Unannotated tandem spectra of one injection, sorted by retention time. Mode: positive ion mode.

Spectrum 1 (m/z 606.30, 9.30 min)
1) 598.0270/100
2) 589.2590/31
3) 588.2471/80
4) 570.4056/73
5) 552.6993/17
6) 531.7024/22
7) 467.3957/56
8) 440.8622/6
9) 416.2293/18
10) 401.3333/4
11) 344.1288/13

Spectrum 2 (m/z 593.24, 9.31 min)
1) 575.2589/5
2) 439.0005/5
3) 432.2478/22
4) 431.1533/100
5) 365.0970/12
6) 258.9958/5

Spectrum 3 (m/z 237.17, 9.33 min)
1) 219.9742/8
2) 219.1814/97
3) 216.1143/3
4) 209.0253/12
5) 202.0462/7
6) 196.1580/17
7) 195.0699/6
8) 193.1396/11
9) 192.1318/6
10) 190.9655/25
11) 179.0531/55
12) 177.1499/4
13) 175.0010/18
14) 170.0650/8
15) 165.2059/6
16) 160.9775/98
17) 159.0415/7
18) 144.9183/6
19) 137.1149/6
20) 133.0862/3
21) 125.0142/11
22) 121.0159/18
23) 117.0648/66
24) 115.0871/7
25) 102.9609/100
26) 100.9969/33

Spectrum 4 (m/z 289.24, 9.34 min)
1) 272.1331/22
2) 271.2763/100
3) 266.7580/8
4) 256.7434/5
5) 254.0161/9
6) 253.3082/31
7) 251.2497/4
8) 249.1279/5
9) 244.0345/24
10) 242.8752/8
11) 233.1160/5
12) 231.2118/5
13) 224.7773/3
14) 215.0304/3
15) 161.1951/6
16) 145.0264/17
17) 125.1097/13

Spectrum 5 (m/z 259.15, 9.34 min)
1) 242.1929/4
2) 241.1504/37
3) 235.8097/9
4) 234.9661/13
5) 230.8357/9
6) 230.1599/3
7) 229.2208/13
8) 224.1462/5
9) 222.9296/13
10) 217.8486/100
11) 216.8914/15
12) 214.9922/10
13) 213.1705/18
14) 205.1803/5
15) 201.1617/9
16) 199.1422/6
17) 197.0826/4
18) 183.0659/7
19) 165.1591/8
20) 140.9929/7
21) 122.9562/4
22) 98.1240/5

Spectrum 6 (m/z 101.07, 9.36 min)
1) 82.9327/18
2) 59.9693/100
3) 58.9091/44

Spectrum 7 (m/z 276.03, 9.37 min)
1) 259.0005/21
2) 258.1136/16
3) 256.8062/6
4) 241.0192/7
5) 240.1534/5
6) 234.7771/100
7) 233.1422/5
8) 204.0741/4
9) 202.2343/7
10) 176.2249/4
11) 156.0695/5
12) 100.0268/3

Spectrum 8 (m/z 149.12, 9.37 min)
1) 131.9027/20
2) 130.9356/100
3) 127.9372/30
4) 120.9834/59
5) 116.8952/38
6) 106.8664/4
7) 104.9218/8
8) 104.0902/12
9) 102.9176/9
10) 93.1152/14
11) 90.8756/6
12) 72.8951/46
13) 58.9874/19

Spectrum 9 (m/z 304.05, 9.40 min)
1) 287.0103/47
2) 286.0819/100
3) 285.1829/71
4) 280.7818/90
5) 268.9153/8
6) 268.1973/28
7) 262.7762/85
8) 258.9329/10
9) 241.0748/29
10) 240.0404/8
11) 224.0453/16
12) 159.9505/5
13) 113.0328/6

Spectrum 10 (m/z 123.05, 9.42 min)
1) 105.9167/22
2) 96.9631/87
3) 95.0332/100
4) 64.9626/75

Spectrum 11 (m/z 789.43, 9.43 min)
1) 771.1194/13
2) 754.4241/15
3) 753.6265/4
4) 658.0378/73
5) 641.1171/5
6) 639.9919/24
7) 594.1835/13
8) 574.7250/12
9) 529.3010/100
10) 512.1569/23
11) 493.9030/17
12) 493.0679/17
13) 484.3755/5
14) 440.1526/9
15) 380.0534/3
16) 343.0673/26

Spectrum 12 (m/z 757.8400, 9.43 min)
1) 740.1667/5
2) 722.0591/87
3) 714.1920/13
4) 711.6273/10
5) 705.5289/100
6) 697.9730/45
7) 691.1547/69
8) 683.1953/58
9) 651.9015/63
10) 637.3879/40
11) 590.1135/20
12) 545.1072/13
13) 428.8663/14
14) 413.0900/23

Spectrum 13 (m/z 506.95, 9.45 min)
1) 494.4163/24
2) 489.2419/26
3) 472.5353/25
4) 462.0033/28
5) 460.9683/11
6) 442.8327/41
7) 436.0253/9
8) 435.0833/3
9) 433.1579/36
10) 431.2066/10
11) 421.4527/11
12) 401.0878/27
13) 395.0708/24
14) 393.2719/100
15) 371.2128/9
16) 366.1471/23
17) 265.1218/14
18) 259.2002/8
19) 247.0593/9
20) 231.1989/8
21) 184.9885/19
22) 184.0355/28

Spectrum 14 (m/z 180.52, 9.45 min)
1) 165.1002/16
2) 164.1179/9
3) 163.0860/90
4) 162.1102/59
5) 157.9255/21
6) 154.0516/5
7) 152.1851/13
8) 147.0087/15
9) 144.9442/5
10) 139.8254/100
11) 138.9397/21
12) 135.0018/36
13) 134.0655/26
14) 123.9907/12
15) 122.9706/14
16) 122.1568/12
17) 120.9516/4
18) 110.8845/4
19) 107.8781/7
20) 107.0536/4
21) 98.1223/13
22) 96.9623/3
23) 89.9363/35

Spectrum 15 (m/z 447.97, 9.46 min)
1) 430.0262/58
2) 429.0485/100
3) 412.9991/11
4) 411.1424/10
5) 407.1480/10
6) 401.2973/3
7) 390.3288/16
8) 389.2520/5
9) 385.8845/3
10) 375.1292/4
11) 368.3390/6
12) 367.0796/9
13) 317.1572/5
14) 316.2309/5
15) 293.9277/11
16) 263.1140/7
17) 229.1954/10
18) 217.0370/5
19) 153.8831/4

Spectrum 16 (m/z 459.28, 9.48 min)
1) 442.1174/7
2) 441.2008/37
3) 415.2723/62
4) 414.7425/54
5) 413.4272/8
6) 402.4083/5
7) 397.3582/7
8) 371.2415/56
9) 367.0658/6
10) 360.2274/16
11) 353.1956/64
12) 327.2625/28
13) 312.7293/9
14) 309.3159/43
15) 303.0538/4
16) 299.2102/7
17) 294.1129/6
18) 283.3116/12
19) 267.1082/11
20) 265.0445/47
21) 239.1386/17
22) 223.1341/6
23) 221.1386/35
24) 218.9532/4
25) 178.8565/7
26) 177.0513/100
27) 175.1255/9
28) 133.0460/30

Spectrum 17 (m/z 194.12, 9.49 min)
1) 176.9766/8
2) 165.9540/5
3) 152.8149/100
4) 151.8756/6
5) 134.9200/18
6) 57.9449/5

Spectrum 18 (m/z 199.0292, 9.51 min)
1) 181.1986/41
2) 178.2034/11
3) 162.9879/21
4) 157.9783/99
5) 156.1016/10
6) 134.9704/14
7) 128.0797/29
8) 125.0045/25
9) 123.0275/9
10) 122.1369/12
11) 120.9524/46
12) 113.9461/24
13) 110.9714/33
14) 106.9464/58
15) 99.9303/42
16) 96.9908/78
17) 95.8744/14
18) 94.9489/51
19) 92.9252/44
20) 85.9763/22
21) 82.9629/100
22) 81.8754/9
23) 80.9743/53
24) 79.0636/17
25) 72.0922/17
26) 70.9013/17
27) 68.8916/45
28) 67.0113/13

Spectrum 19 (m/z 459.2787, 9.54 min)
1) 449.0378/14
2) 442.9682/13
3) 442.2080/11
4) 441.2413/37
5) 419.0573/10
6) 416.3644/23
7) 415.1446/90
8) 413.8494/20
9) 398.2364/5
10) 372.3326/18
11) 371.2995/45
12) 362.3842/6
13) 353.0016/18
14) 341.0742/6
15) 328.0473/9
16) 327.1780/20
17) 310.9737/9
18) 309.0724/45
19) 302.2533/6
20) 283.1118/12
21) 265.1686/22
22) 221.0972/40
23) 219.1830/6
24) 178.1018/21
25) 177.0506/100
26) 174.9127/16
27) 134.0189/6
28) 132.8873/40

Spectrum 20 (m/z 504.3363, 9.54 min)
1) 488.1683/7
2) 487.1883/15
3) 469.1492/12
4) 460.3109/100
5) 459.1939/23
6) 432.8190/3
7) 416.9289/4
8) 337.1671/5
9) 293.0934/6
10) 263.0854/6
11) 229.1602/4

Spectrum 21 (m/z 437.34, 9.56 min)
1) 428.8798/3
2) 421.3372/4
3) 419.1132/14
4) 391.9451/100
5) 390.9993/30
6) 354.7028/5
7) 274.1775/4

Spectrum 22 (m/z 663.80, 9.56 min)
1) 660.0966/30
2) 654.6205/66
3) 646.9076/14
4) 645.7850/32
5) 645.1761/72
6) 621.2944/100
7) 619.6445/18
8) 610.0949/70
9) 607.4966/11
10) 599.3679/15
11) 588.5334/8
12) 576.5048/55
13) 558.2131/8
14) 550.1449/31
15) 540.0447/11
16) 532.9497/41
17) 483.2431/48
18) 477.4600/13
19) 475.3865/11
20) 459.2077/23
21) 457.2628/23
22) 433.3246/14
23) 419.1949/7
24) 403.8009/17
25) 294.7035/20
26) 284.2268/29
27) 231.9153/21
28) 231.2388/16

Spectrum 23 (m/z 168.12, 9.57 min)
1) 151.0718/83
2) 149.9720/25
3) 147.0309/13
4) 144.8784/5
5) 126.8830/100
6) 125.9104/80
7) 124.9840/5
8) 124.1048/4

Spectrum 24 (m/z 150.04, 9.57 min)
1) 140.9756/12
2) 132.9116/47
3) 131.9061/11
4) 126.9065/10
5) 121.8373/22
6) 113.9510/12
7) 108.9835/27
8) 107.8657/4
9) 105.8678/100
10) 105.0453/8
11) 103.9896/7
12) 98.0950/5

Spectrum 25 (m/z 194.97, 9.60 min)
1) 177.0128/13
2) 153.9203/100
3) 152.9241/5
4) 137.9924/7
5) 134.9084/14
6) 133.0719/13
7) 57.9692/4

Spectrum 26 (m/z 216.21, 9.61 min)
1) 197.9933/100
2) 195.1700/7
3) 174.9210/86
4) 174.0690/12
5) 171.1205/61
6) 163.1969/4
7) 160.0803/3
8) 155.1578/6
9) 133.9504/18
10) 131.9150/3

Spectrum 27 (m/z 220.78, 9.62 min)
1) 202.9913/100
2) 202.2406/5
3) 199.7673/14
4) 195.9744/4
5) 195.1512/10
6) 192.9325/10
7) 180.1018/9
8) 178.8465/31
9) 178.0940/10
10) 177.1131/3
11) 174.9186/7
12) 165.0401/10
13) 164.0502/5
14) 157.0776/4
15) 156.1732/8
16) 151.1166/4
17) 137.1376/6
18) 129.0688/3
19) 122.0827/4
20) 98.0098/4
21) 90.8736/8
22) 89.0518/4

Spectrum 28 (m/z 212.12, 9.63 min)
1) 199.8690/5
2) 196.0226/18
3) 195.1256/100
4) 194.1274/43
5) 191.0731/10
6) 180.0006/8
7) 177.8474/8
8) 176.0052/3
9) 173.8739/13
10) 171.0055/56
11) 170.1344/15
12) 166.1729/3
13) 152.1349/6
14) 129.8528/7
15) 119.0009/37
16) 93.9552/59
17) 82.8735/4

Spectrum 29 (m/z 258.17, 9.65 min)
1) 241.0397/66
2) 239.9689/79
3) 236.2460/25
4) 222.9571/12
5) 220.0899/15
6) 218.0832/16
7) 216.9240/100
8) 214.0788/23
9) 213.1706/69
10) 211.8916/16
11) 204.1719/18
12) 201.2204/56
13) 199.2443/25
14) 198.0389/16
15) 183.1658/16
16) 173.2100/10
17) 160.8191/15
18) 155.9137/12
19) 152.1296/5
20) 146.0598/16
21) 145.1201/12
22) 106.9043/57
23) 102.0388/13

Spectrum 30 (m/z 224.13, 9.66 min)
1) 210.0359/4
2) 207.1434/39
3) 206.0019/27
4) 201.0096/6
5) 196.0283/4
6) 182.9208/100
7) 182.1515/5
8) 180.0411/3
9) 179.0972/11
10) 178.0556/62
11) 177.1310/10
12) 176.0960/5
13) 168.0977/11
14) 166.9949/8
15) 166.0970/4
16) 164.9144/91
17) 156.1232/6
18) 127.0650/9
19) 121.1205/6
20) 116.8768/3
21) 92.9783/9
22) 90.9029/5

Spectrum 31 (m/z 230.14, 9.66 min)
1) 221.1863/16
2) 212.9557/100
3) 211.7720/4
4) 202.1245/22
5) 194.8973/17
6) 193.8256/14
7) 188.8271/90
8) 187.9922/20
9) 185.0082/13
10) 174.0344/20
11) 170.8526/11
12) 156.0288/8
13) 146.1274/14
14) 124.1405/33
15) 113.9780/9
16) 108.1207/6
17) 106.8825/19
18) 95.9745/5
19) 80.9411/5

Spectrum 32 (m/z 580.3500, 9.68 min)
1) 562.5302/9
2) 562.0016/34
3) 534.8992/5
4) 527.2343/100
5) 526.6880/17
6) 500.2430/4
7) 459.4918/6
8) 439.2367/5
9) 420.8879/7
10) 415.0532/14
11) 402.9785/4
12) 381.1387/5
13) 353.0521/6
14) 332.9489/7
15) 326.2750/15
16) 262.8597/4
17) 253.1768/4
18) 177.0387/6

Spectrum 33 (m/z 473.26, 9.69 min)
1) 455.3169/100
2) 454.7452/13
3) 454.2258/17
4) 437.4284/22
5) 430.9167/26
6) 427.9125/15
7) 427.1592/66
8) 415.0085/43
9) 412.2413/17
10) 400.1752/30
11) 373.0590/13
12) 367.1497/22
13) 359.3615/24
14) 342.0557/100
15) 339.1982/13
16) 338.1191/27
17) 327.1242/39
18) 323.1392/27
19) 313.0463/18
20) 279.0256/24
21) 278.2357/17
22) 267.1524/12
23) 261.1959/12
24) 239.0383/12
25) 235.0724/24
26) 213.0724/15
27) 177.0343/18
28) 174.9198/11

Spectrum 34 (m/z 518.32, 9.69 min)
1) 501.1458/11
2) 499.8767/7
3) 488.1736/13
4) 481.6936/4
5) 480.2413/9
6) 473.3118/100
7) 472.6797/10
8) 464.7048/13
9) 455.0418/32
10) 429.4269/5
11) 426.8942/7
12) 397.1441/10
13) 388.8170/4
14) 352.9977/4
15) 309.9515/4
16) 250.9458/13
17) 210.9557/5
18) 203.1161/8

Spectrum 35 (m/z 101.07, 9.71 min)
1) 83.0027/18
2) 73.0189/7
3) 59.8969/100
4) 58.9669/31

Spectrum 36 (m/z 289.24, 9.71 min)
1) 279.7617/5
2) 272.7896/5
3) 271.9020/15
4) 271.1235/45
5) 269.1152/8
6) 261.1360/3
7) 247.8491/100
8) 246.8977/5
9) 243.1360/8
10) 231.1763/7
11) 229.9579/13
12) 226.1730/16
13) 221.0044/6
14) 204.9018/4
15) 203.0915/5
16) 200.7857/7
17) 195.1435/7
18) 179.9648/4
19) 173.1152/4
20) 171.1580/6
21) 143.0847/4

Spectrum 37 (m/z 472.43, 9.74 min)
1) 455.3821/31
2) 454.4979/100
3) 453.3441/44
4) 435.0833/3
5) 430.9504/13
6) 427.3811/14
7) 426.8751/66
8) 414.8614/35
9) 413.4448/10
10) 408.2963/18
11) 400.8482/43
12) 390.7160/11
13) 377.8354/30
14) 364.4040/37
15) 329.1458/55
16) 294.3624/92
17) 289.0317/12
18) 155.9548/11
19) 147.1667/3

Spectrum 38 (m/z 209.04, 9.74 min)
1) 200.2043/8
2) 197.1322/15
3) 194.2424/6
4) 193.1739/7
5) 192.0818/14
6) 191.0799/92
7) 188.2330/14
8) 184.9046/8
9) 181.1559/20
10) 179.0654/7
11) 173.0728/20
12) 167.9568/100
13) 166.9900/52
14) 163.1055/19
15) 159.1083/4
16) 156.9115/9
17) 154.1125/7
18) 151.1213/4
19) 150.1421/43
20) 148.9880/10
21) 146.1350/3
22) 138.0945/7
23) 125.1114/4
24) 121.0969/13
25) 109.1276/3
26) 102.9790/4

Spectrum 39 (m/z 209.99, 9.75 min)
1) 201.1972/15
2) 197.8874/14
3) 195.1206/4
4) 193.9902/17
5) 193.1940/17
6) 191.9541/41
7) 191.2289/24
8) 173.8338/12
9) 168.8703/100
10) 167.1969/4
11) 154.1199/11
12) 150.0212/9
13) 111.8968/6
14) 106.9464/6
15) 95.0858/4

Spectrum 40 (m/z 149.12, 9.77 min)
1) 140.0927/19
2) 137.8372/20
3) 137.0564/26
4) 131.0154/100
5) 129.0981/12
6) 121.0282/39
7) 109.0295/6
8) 105.9471/35
9) 104.0273/4
10) 78.9526/5
11) 72.9124/38

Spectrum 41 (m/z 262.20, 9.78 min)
1) 248.2951/9
2) 246.8691/5
3) 245.0444/70
4) 244.0435/19
5) 238.8910/9
6) 234.1123/14
7) 227.1049/17
8) 225.8633/3
9) 223.7463/5
10) 220.8056/73
11) 219.9596/100
12) 219.1749/23
13) 217.9973/4
14) 217.1486/14
15) 216.1367/8
16) 213.2402/9
17) 198.8849/88
18) 188.8882/4
19) 185.1792/36
20) 168.8650/3
21) 167.1496/6
22) 146.0334/3
23) 145.0703/8

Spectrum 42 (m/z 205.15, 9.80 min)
1) 196.0536/13
2) 192.8781/11
3) 187.1077/100
4) 163.9840/8
5) 163.0953/19
6) 160.1463/10
7) 158.9568/4
8) 122.1629/4
9) 98.9646/4

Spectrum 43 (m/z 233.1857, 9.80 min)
1) 216.9565/15
2) 215.9804/5
3) 193.0319/3
4) 192.0712/4
5) 189.0766/100
6) 188.1158/35

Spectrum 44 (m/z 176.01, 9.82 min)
1) 172.7848/4
2) 159.0738/50
3) 157.9896/48
4) 157.1193/4
5) 155.0612/100
6) 147.9082/11
7) 144.1342/15
8) 134.8306/92
9) 133.9063/43
10) 130.9375/16
11) 129.9008/30
12) 118.9200/9
13) 104.9048/32
14) 104.0520/4
15) 87.0317/10

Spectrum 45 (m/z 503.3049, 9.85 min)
1) 485.2923/22
2) 484.7877/8
3) 467.8052/4
4) 462.0419/14
5) 459.2677/85
6) 458.3053/11
7) 449.1108/7
8) 441.1858/14
9) 429.7790/4
10) 415.2499/100
11) 404.9170/6
12) 397.0037/14
13) 353.1408/38
14) 327.1755/19
15) 309.0262/30
16) 267.1381/15
17) 265.0130/69
18) 238.8646/6
19) 223.2176/25
20) 220.9632/53
21) 177.1016/71
22) 174.9551/6
23) 141.0053/8

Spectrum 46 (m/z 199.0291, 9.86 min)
1) 181.0799/20
2) 180.2007/13
3) 163.1515/13
4) 157.9074/93
5) 156.1623/11
6) 139.0858/12
7) 135.0635/12
8) 128.0857/25
9) 124.8929/14
10) 121.0415/48
11) 114.0675/33
12) 110.9616/28
13) 109.0385/12
14) 106.9487/68
15) 99.9558/36
16) 98.0311/11
17) 96.9642/90
18) 95.9801/14
19) 94.9096/40
20) 92.9393/50
21) 85.9549/22
22) 83.8884/10
23) 82.9800/100
24) 80.9399/56
25) 71.9067/20
26) 70.9324/15
27) 68.9352/42
28) 67.0860/19

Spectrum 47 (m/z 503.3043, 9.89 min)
1) 487.0559/100
2) 486.2798/15
3) 485.6974/7
4) 467.5697/5
5) 459.2666/6
6) 441.0706/17
7) 416.2523/4
8) 398.2398/3
9) 381.0774/6
10) 375.4235/4
11) 372.9616/5
12) 369.2416/4
13) 354.3218/11
14) 322.9858/6
15) 283.1650/4
16) 279.0945/14
17) 266.2506/7
18) 264.9664/13
19) 259.9796/9
20) 229.2378/7
21) 221.9147/3
22) 221.0978/5
23) 178.1818/10
24) 177.0315/4

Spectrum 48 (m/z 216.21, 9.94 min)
1) 198.9577/52
2) 197.9673/100
3) 184.1443/3
4) 174.8381/42
5) 171.1004/22
6) 157.1668/9
7) 156.1593/4

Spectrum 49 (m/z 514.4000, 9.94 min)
1) 497.1917/11
2) 496.2445/23
3) 451.2741/100
4) 396.8388/8
5) 394.9811/4
6) 376.0350/3

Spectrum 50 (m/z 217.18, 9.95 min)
1) 199.8190/17
2) 199.0406/97
3) 197.0286/13
4) 196.2115/12
5) 190.0148/12
6) 189.0054/32
7) 184.0079/10
8) 176.9950/7
9) 175.8738/100
10) 174.9403/23
11) 173.0981/40
12) 172.1042/44
13) 171.0348/30
14) 164.1674/5
15) 155.0137/34
16) 146.8720/9
17) 129.0310/16
18) 127.0145/52
19) 121.0815/9
20) 111.0900/13
21) 108.9792/16
22) 95.0479/6
23) 73.0295/47

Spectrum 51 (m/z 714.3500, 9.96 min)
1) 696.2357/47
2) 692.8240/25
3) 656.7388/12
4) 641.1486/18
5) 639.1177/3
6) 635.1564/12
7) 621.0788/14
8) 594.1096/4
9) 582.2644/43
10) 568.3502/13
11) 564.3906/100
12) 554.3109/8
13) 536.4230/14
14) 500.3906/58
15) 479.6635/6
16) 417.1173/31
17) 384.2780/8
18) 353.8055/15
19) 340.0693/18
20) 280.3386/8

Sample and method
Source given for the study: sea water
Acquired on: TSQ Vantage (Thermo Scientific)
Sample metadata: material: surface seawater; method: reverse phase LC, TSQ Vantage SRM, ESI; setting: coastal bay, surface water
Dataset: MetaboLights MTBLS293 - GNPS Metabolites from surface seawater collected in Narragansett Bay
Tags: sea water
